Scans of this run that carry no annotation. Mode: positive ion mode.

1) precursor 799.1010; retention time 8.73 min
mz = 217.0176 393.0356 411.0461 587.0602 605.0754 781.0774 799.1027
height = 0.55 0.03 1.00 0.06 0.31 0.01 0.18

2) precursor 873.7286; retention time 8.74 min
mz = 59.0623 116.9707 184.0693 195.0354 237.0859 238.0852 576.5006 599.4980 602.5113 813.5552 815.6902 856.6796 856.7106 873.7224
height = 0.02 0.01 0.02 0.31 0.09 0.03 0.05 0.01 0.01 0.02 0.04 0.02 0.03 1.00

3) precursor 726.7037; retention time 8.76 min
mz = 59.0625 357.2078 369.3604 371.3573 453.3654 467.4017 467.4152 495.4317 523.4730 543.5104 668.6681 685.4354 709.6028 726.7119
height = 0.14 0.20 0.17 0.30 0.35 0.26 0.15 0.22 0.26 0.31 0.45 0.28 0.12 1.00

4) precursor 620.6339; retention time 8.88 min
mz = 266.2828 280.3010 284.2943 354.3738 601.4205 602.6206 603.0319 618.6573 620.6309
height = 0.27 0.01 0.04 0.09 0.01 0.37 0.01 0.01 1.00

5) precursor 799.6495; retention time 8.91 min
mz = 59.0634 184.0736 217.0178 218.0232 411.0473 412.0521 587.0511 588.0646 605.0747 606.0748 695.6010 782.0597 782.5753 799.6445
height = 0.02 0.05 0.12 0.01 0.17 0.05 0.01 0.01 0.04 0.02 0.01 0.01 0.01 1.00

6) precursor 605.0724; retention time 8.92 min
mz = 217.0183 279.1204 335.1794 397.0193 411.0478 605.0690
height = 1.00 0.01 0.02 0.02 0.86 0.11

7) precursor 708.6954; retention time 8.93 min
mz = 59.0630 409.3316 411.3455 435.3450 437.3632 463.3764 465.3930 491.4101 519.4383 521.4568 547.4713 575.5010 632.6340 708.6921
height = 0.21 0.09 0.19 0.07 0.09 0.09 0.03 0.11 0.10 0.05 0.10 0.11 0.07 1.00

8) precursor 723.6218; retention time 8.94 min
mz = 59.0627 264.2689 369.3474 453.2181 454.2165 580.3553 632.6251 636.5477 650.6439 663.5281 706.5035 721.2960 723.6210
height = 0.17 0.01 0.01 0.01 0.01 0.01 0.01 0.01 0.01 0.01 0.11 0.01 1.00

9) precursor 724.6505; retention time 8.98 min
mz = 59.0627 100.1160 243.2085 264.2609 287.2706 369.3511 370.3569 429.3633 432.3502 478.3488 650.6357 689.5756 707.4916 707.5242
height = 0.18 0.04 0.04 0.05 0.03 1.00 0.03 0.03 0.11 0.04 0.04 0.11 0.10 0.11

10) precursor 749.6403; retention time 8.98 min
mz = 59.0629 252.2684 264.2685 282.2783 432.3499 433.3499 602.6158 614.6158 632.6307 650.6388
height = 0.04 0.01 0.26 0.04 0.03 0.03 0.02 0.09 1.00 0.33

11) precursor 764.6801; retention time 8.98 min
mz = 59.0629 100.1124 184.0774 264.2673 327.3082 483.3148 549.4791 579.5427 614.6375 632.6185 633.6293 656.5222 747.5574 764.6707
height = 0.07 0.09 0.09 0.11 0.05 0.04 0.04 0.75 0.08 0.10 0.08 0.03 0.05 1.00

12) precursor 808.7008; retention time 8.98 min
mz = 184.0739 432.3512 495.4366 509.4164 521.4597 535.4377 537.4509 563.4661 591.4968 748.6082 749.5042 749.6258 791.6799 808.6920
height = 0.05 0.11 0.03 0.04 0.05 0.08 0.03 0.07 0.03 1.00 0.03 0.04 0.03 0.27

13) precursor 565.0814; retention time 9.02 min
mz = 116.9701 195.0355 252.9546 268.9502 295.0091 310.9961 329.0079 353.0411 371.0544 565.0800
height = 0.03 0.29 0.01 0.04 0.01 0.05 0.15 0.04 1.00 0.12

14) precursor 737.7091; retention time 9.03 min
mz = 59.0629 264.2647 282.2773 548.4550 579.5248 579.5471 614.6205 632.6309 638.6422 650.6411 702.5673 702.6011 720.5186 720.5848
height = 0.20 0.22 0.05 0.06 0.10 0.07 0.10 1.00 0.06 0.36 0.08 0.06 0.11 0.05

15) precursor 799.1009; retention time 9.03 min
mz = 217.0179 393.0283 393.0454 411.0462 587.0618 605.0728 781.0872 799.1042
height = 0.59 0.01 0.02 1.00 0.06 0.31 0.02 0.14

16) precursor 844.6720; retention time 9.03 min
mz = 116.9674 184.0726 195.0358 547.4631 549.4839 632.6292 650.6267 786.6036 786.6574 786.7544 827.6883 827.7147 842.0000 844.6776
height = 0.05 0.05 0.67 0.01 0.02 0.03 0.01 0.12 0.01 0.01 0.02 0.03 0.01 1.00

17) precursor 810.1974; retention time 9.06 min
mz = 184.0730 519.4471 523.4680 549.4771 557.1597 564.4741 565.4829 572.1907 616.1750 627.5162 750.5691 751.5927 793.6393 810.1962
height = 0.11 0.01 0.01 0.01 0.01 0.02 0.02 0.02 1.00 0.02 0.02 0.02 0.01 1.00

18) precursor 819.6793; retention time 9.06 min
mz = 59.0639 184.0737 195.0366 429.3626 535.4194 634.6369 760.5156 760.5706 760.5915 761.5872 781.5477 802.6528 817.0451 819.6818
height = 0.05 0.07 0.03 0.02 0.02 0.02 0.03 0.05 0.02 0.29 0.02 0.02 0.03 1.00

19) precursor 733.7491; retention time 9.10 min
mz = 100.1113 120.9972 184.0745 266.2816 284.2937 368.3860 616.1782 616.6340 634.6470 647.6458 673.5969 674.6458 716.5782 733.7517
height = 0.02 0.03 0.05 0.08 0.04 0.04 0.02 0.23 1.00 0.02 0.04 0.02 0.07 0.21

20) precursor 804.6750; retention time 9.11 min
mz = 184.0749 493.4259 505.3999 521.4557 549.4824 573.4839 575.5006 577.5206 601.5034 603.5333 621.4849 745.4782 787.6393 804.6659
height = 0.03 0.11 0.02 0.07 0.03 0.06 0.29 0.04 0.04 0.07 0.04 0.04 0.04 1.00

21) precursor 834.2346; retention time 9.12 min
mz = 184.0714 281.0519 355.0716 356.0709 357.0691 523.4711 535.4349 547.4777 549.4882 561.4496 577.5193 589.4729 817.6971 834.2328
height = 0.05 0.04 0.11 0.05 0.07 0.06 0.04 0.04 0.04 0.11 0.04 0.05 0.09 1.00

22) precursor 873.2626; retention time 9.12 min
mz = 59.0631 116.9685 184.0721 185.0797 195.0356 573.4640 574.4543 575.4897 599.5069 600.5129 815.6859 856.7058 870.4651 873.2622
height = 0.07 0.02 0.06 0.03 0.43 0.07 0.04 0.05 0.05 0.03 0.06 0.10 0.03 1.00

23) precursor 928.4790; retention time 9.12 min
mz = 59.0630 577.5286 629.4857 655.4822 655.5075 843.4145 869.6364 870.4230 893.6971 901.4565 901.4952 911.7087 911.7316 928.4758
height = 0.03 0.03 0.03 0.03 0.02 0.02 0.02 0.04 0.02 0.11 0.03 0.02 0.03 1.00

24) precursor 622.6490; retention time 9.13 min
mz = 264.2669 268.3013 282.3152 286.2971 286.3140 300.3244 329.0010 338.3423 340.3607 354.3717 371.0595 587.5817 604.6363 622.6462
height = 0.01 0.13 0.12 0.01 0.01 0.02 0.01 0.01 0.04 0.06 0.02 0.01 0.26 1.00

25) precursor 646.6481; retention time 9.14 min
mz = 252.2693 264.2678 266.2849 278.2854 282.2777 292.2985 296.2933 369.3543 370.3546 616.6303 628.6346 628.6589 644.5671 646.6456
height = 0.02 0.15 0.01 0.13 0.03 0.03 0.02 0.02 0.03 0.02 0.06 0.01 0.01 1.00

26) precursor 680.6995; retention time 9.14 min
mz = 59.0624 367.3339 369.3504 439.1956 495.2647 495.2957 551.3293 607.3470 607.3907 645.5547 645.5809 662.6407 663.4457 680.7012
height = 0.04 0.06 0.61 0.03 0.16 0.02 0.21 0.04 0.19 0.13 0.06 0.02 1.00 0.28

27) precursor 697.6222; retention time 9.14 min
mz = 243.2065 294.2191 311.2175 312.2264 369.3516 370.3548 397.3227 398.3347 423.3508 424.3498 581.5391 582.5406 679.6757 680.5750
height = 0.06 0.06 0.08 0.07 0.52 1.00 0.06 0.07 0.06 0.13 0.06 0.13 0.15 0.10

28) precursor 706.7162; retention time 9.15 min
mz = 59.0631 184.0758 339.2876 369.3520 385.3409 407.3539 435.3950 629.5316 647.5643 671.5630 671.6002 689.6181 689.7203 706.7094
height = 0.15 0.16 0.18 0.54 0.10 0.26 0.10 0.12 0.13 0.16 0.44 0.16 0.15 1.00

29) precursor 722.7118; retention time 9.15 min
mz = 59.0624 423.3419 425.3607 449.3596 451.3727 463.3807 535.4628 561.4872 575.5027 589.5145 607.5596 623.6501 646.6440 722.7056
height = 0.12 0.05 0.11 0.06 0.03 0.06 0.04 0.05 0.03 0.04 0.03 0.03 0.03 1.00

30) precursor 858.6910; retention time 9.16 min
mz = 116.9686 184.0722 195.0354 523.4714 549.4815 585.4480 599.4952 646.6350 763.5133 775.5380 793.5391 798.4551 841.6927 858.7029
height = 0.02 0.06 0.37 0.02 0.02 0.02 0.02 0.01 0.02 0.03 0.02 0.02 0.08 1.00

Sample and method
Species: Homo sapiens
Study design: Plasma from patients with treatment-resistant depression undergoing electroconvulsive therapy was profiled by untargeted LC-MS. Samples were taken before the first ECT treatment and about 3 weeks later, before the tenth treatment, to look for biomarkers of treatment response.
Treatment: electroconvulsive therapy
Clinical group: treatment-resistant depression
Time: baseline before first ECT
Material: blood plasma
Method: QTOF positive mode
Dataset: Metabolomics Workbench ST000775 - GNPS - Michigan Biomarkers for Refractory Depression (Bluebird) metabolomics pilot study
